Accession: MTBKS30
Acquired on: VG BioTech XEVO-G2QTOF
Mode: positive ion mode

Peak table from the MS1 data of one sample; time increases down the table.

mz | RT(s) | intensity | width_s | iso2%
335.192 | 762 | 2.4e2 | 5 | -
109.022 | 762 | 1.4e2 | 6 | -
189.055 | 762 | 1.2e2 | 7 | -
122.094 | 764 | 1.7e2 | 6 | -
375.211 | 764 | 1.4e2 | 6 | -
102.090 | 764 | 1.3e2 | 6 | -
115.087 | 764 | 1.2e2 | 4 | -
124.087 | 766 | 3.9e2 | 15 | -
363.159 | 766 | 1.6e2 | 7 | -
721.483 | 766 | 1.2e2 | 8 | -
110.524 | 767 | 2.5e2 | 8 | -
221.990 | 767 | 2.0e2 | 6 | -
89.008 | 768 | 4.0e2 | 5 | -
272.009 | 768 | 3.0e2 | 4 | -
226.010 | 768 | 3.0e2 | 6 | -
154.994 | 768 | 1.2e2 | 13 | -
91.008 | 769 | 2.9e2 | 4 | -
137.963 | 770 | 2.7e2 | 7 | -
341.900 | 770 | 1.6e2 | 7 | -
221.994 | 771 | 1.4e2 | 6 | -
140.951 | 772 | 2.7e2 | 6 | -
130.963 | 772 | 1.6e2 | 3 | -
151.979 | 772 | 1.3e2 | 4 | -
171.150 | 772 | 1.2e2 | 4 | -
140.991 | 773 | 3.9e2 | 2 | -
170.961 | 773 | 1.4e2 | 5 | -
196.990 | 773 | 1.3e2 | 7 | -
130.969 | 773 | 1.3e2 | 5 | -
108.960 | 773 | 2.9e2 | 5 | -
128.944 | 773 | 2.0e2 | 4 | -
166.952 | 773 | 1.2e2 | 4 | -
172.960 | 774 | 3.2e2 | 2 | -
176.952 | 774 | 4.1e2 | 2 | -
125.962 | 774 | 2.1e2 | 4 | -
200.977 | 774 | 1.5e2 | 3 | -
158.986 | 774 | 1.4e2 | 2 | -
153.012 | 774 | 1.1e2 | 3 | -
102.012 | 774 | 2.7e2 | 16 | -
166.984 | 774 | 2.0e2 | 1 | -
176.947 | 774 | 1.3e2 | 5 | -
146.978 | 774 | 2.0e2 | 4 | -
243.884 | 774 | 1.8e2 | 5 | -
201.972 | 775 | 3.2e2 | 3 | -
282.902 | 775 | 2.1e2 | 2 | -
242.979 | 775 | 1.5e2 | 5 | -
201.978 | 775 | 3.7e2 | 1 | -
190.959 | 775 | 2.2e2 | 1 | -
257.930 | 775 | 2.0e2 | 4 | -
199.985 | 775 | 1.7e2 | 1 | -
286.910 | 775 | 1.7e2 | 3 | -
229.938 | 775 | 1.5e2 | 1 | -
253.908 | 775 | 3.4e2 | 2 | -
257.922 | 775 | 2.8e2 | 2 | -
161.979 | 775 | 1.9e2 | 2 | -
160.981 | 775 | 3.9e2 | 2 | -
341.817 | 775 | 2.6e2 | 1 | -
202.948 | 775 | 1.9e2 | 2 | -
258.884 | 775 | 1.9e2 | 2 | -
199.975 | 775 | 1.2e2 | 1 | -
274.866 | 775 | 1.2e2 | 2 | -
249.913 | 776 | 3.8e2 | 2 | -
255.923 | 776 | 2.7e2 | 1 | -
356.844 | 776 | 2.4e2 | 1 | -
169.001 | 776 | 1.9e2 | 2 | -
285.908 | 776 | 1.9e2 | 2 | -
171.146 | 776 | 1.3e2 | 2 | -
313.816 | 776 | 1.2e2 | 2 | -
127.969 | 776 | 2.0e2 | 3 | -
243.886 | 776 | 2.5e2 | 2 | -
229.933 | 776 | 2.1e2 | 3 | -
239.889 | 776 | 2.0e2 | 3 | -
280.911 | 776 | 1.4e2 | 3 | -
137.990 | 776 | 1.3e2 | 3 | -
313.810 | 776 | 1.3e2 | 3 | -
196.450 | 776 | 1.2e2 | 4 | -
124.952 | 776 | 1.2e2 | 3 | -
254.924 | 777 | 2.3e2 | 7 | -
91.503 | 777 | 2.1e2 | 10 | -
158.985 | 777 | 1.3e2 | 5 | -
114.965 | 777 | 1.2e2 | 5 | -
141.984 | 777 | 3.2e2 | 8 | -
140.953 | 777 | 2.8e2 | 7 | -
188.958 | 777 | 2.4e2 | 1 | -
172.997 | 777 | 1.5e2 | 4 | -
155.994 | 777 | 1.5e2 | 10 | -
223.992 | 778 | 2.7e2 | 7 | -
102.016 | 778 | 1.7e2 | 8 | -
114.015 | 778 | 1.2e2 | 3 | -
186.980 | 778 | 4.0e2 | 7 | -
242.884 | 778 | 2.5e2 | 8 | -
140.992 | 778 | 2.4e2 | 4 | -
115.963 | 778 | 2.4e2 | 6 | -
152.996 | 778 | 1.8e2 | 3 | -
213.890 | 778 | 1.7e2 | 2 | -
106.087 | 778 | 1.3e2 | 6 | -
90.508 | 779 | 3.0e2 | 12 | -
183.990 | 779 | 2.2e2 | 8 | -
112.518 | 779 | 2.2e2 | 6 | -
149.931 | 779 | 1.9e2 | 16 | -
147.936 | 779 | 1.2e2 | 7 | -
146.981 | 779 | 3.1e2 | 6 | -
181.976 | 779 | 2.7e2 | 9 | -
186.976 | 779 | 2.7e2 | 4 | -
109.023 | 779 | 2.4e2 | 7 | -
254.917 | 779 | 2.3e2 | 5 | -
137.987 | 780 | 2.1e2 | 11 | -
153.957 | 780 | 1.5e2 | 5 | -
188.954 | 780 | 1.5e2 | 13 | -
170.972 | 782 | 1.5e2 | 11 | -
127.974 | 782 | 1.3e2 | 9 | -
287.887 | 782 | 1.3e2 | 5 | -
190.953 | 782 | 1.3e2 | 8 | -
98.511 | 783 | 3.5e2 | 9 | -
180.990 | 783 | 2.8e2 | 19 | -
283.913 | 783 | 2.5e2 | 5 | -
219.923 | 783 | 1.3e2 | 8 | -
111.984 | 783 | 3.3e2 | 7 | -
147.970 | 783 | 2.9e2 | 6 | -
90.504 | 783 | 2.4e2 | 8 | -
193.926 | 783 | 2.1e2 | 13 | -
172.957 | 783 | 2.1e2 | 7 | -
234.952 | 784 | 2.0e2 | 9 | -
220.425 | 784 | 1.6e2 | 4 | -
99.014 | 784 | 1.2e2 | 7 | -
110.521 | 785 | 4.0e2 | 10 | -
147.931 | 785 | 2.3e2 | 8 | -
155.966 | 785 | 1.4e2 | 6 | -
143.041 | 785 | 1.9e2 | 13 | -
90.008 | 785 | 1.8e2 | 8 | -
141.982 | 785 | 1.6e2 | 16 | -
242.894 | 785 | 1.5e2 | 8 | -
193.922 | 785 | 1.2e2 | 10 | -
145.954 | 786 | 1.8e2 | 9 | -
113.015 | 786 | 1.6e2 | 5 | -
138.479 | 786 | 1.6e2 | 5 | -
200.972 | 786 | 1.5e2 | 11 | -
219.929 | 787 | 2.6e2 | 7 | -
234.945 | 787 | 1.8e2 | 8 | -
137.965 | 787 | 1.5e2 | 7 | -
143.957 | 788 | 3.9e2 | 8 | -
282.916 | 788 | 1.7e2 | 7 | -
172.953 | 788 | 1.5e2 | 10 | -
208.945 | 790 | 2.2e2 | 6 | -
128.970 | 790 | 2.0e2 | 15 | -
140.993 | 790 | 1.8e2 | 13 | -
127.972 | 790 | 1.5e2 | 5 | -
126.956 | 790 | 1.2e2 | 19 | -
200.993 | 790 | 1.2e2 | 8 | -
287.891 | 790 | 1.2e2 | 5 | -
199.988 | 791 | 4.0e2 | 23 | -
242.428 | 791 | 1.5e2 | 7 | -
111.525 | 791 | 1.3e2 | 4 | -
108.963 | 791 | 1.2e2 | 8 | -
258.887 | 791 | 2.2e2 | 6 | -
181.980 | 791 | 1.8e2 | 10 | -
143.960 | 793 | 3.1e2 | 5 | -
159.958 | 793 | 2.2e2 | 3 | -
193.932 | 793 | 1.7e2 | 3 | -
163.941 | 793 | 1.2e2 | 8 | -
258.890 | 793 | 3.0e2 | 6 | -
112.016 | 793 | 1.8e2 | 7 | -
140.951 | 795 | 2.6e2 | 7 | -
102.013 | 795 | 2.2e2 | 8 | -
131.931 | 795 | 1.6e2 | 9 | -
275.887 | 795 | 1.5e2 | 10 | -
183.961 | 795 | 1.2e2 | 7 | -
149.956 | 795 | 1.1e2 | 6 | -
182.965 | 796 | 2.2e2 | 6 | -
137.963 | 796 | 1.6e2 | 8 | -
128.973 | 796 | 1.5e2 | 8 | -
139.968 | 798 | 3.4e2 | 6 | -
112.956 | 798 | 1.5e2 | 16 | -
111.969 | 798 | 1.4e2 | 5 | -
171.147 | 798 | 1.3e2 | 5 | -
145.950 | 798 | 1.2e2 | 6 | -
144.984 | 798 | 1.1e2 | 5 | -
193.933 | 799 | 1.5e2 | 6 | -
303.879 | 800 | 1.5e2 | 3 | -
142.964 | 800 | 4.0e2 | 10 | -
117.931 | 801 | 2.0e2 | 10 | -
145.958 | 801 | 1.6e2 | 4 | -
159.971 | 801 | 3.7e2 | 6 | -
154.967 | 801 | 3.2e2 | 4 | -
130.012 | 801 | 2.1e2 | 6 | -
140.995 | 801 | 1.9e2 | 3 | -
112.021 | 801 | 1.6e2 | 4 | -
183.987 | 802 | 3.3e2 | 3 | -
275.887 | 803 | 1.7e2 | 5 | -
139.987 | 803 | 1.3e2 | 4 | -
125.962 | 803 | 1.5e2 | 5 | -
126.955 | 803 | 1.4e2 | 5 | -
303.887 | 804 | 1.5e2 | 8 | -
141.982 | 804 | 1.2e2 | 6 | -
169.978 | 806 | 3.1e2 | 4 | -
131.928 | 806 | 2.1e2 | 9 | -
131.972 | 806 | 1.4e2 | 7 | -
107.946 | 806 | 1.2e2 | 10 | -
182.962 | 807 | 3.8e2 | 12 | -
276.895 | 807 | 2.0e2 | 11 | -
172.979 | 807 | 1.5e2 | 2 | -
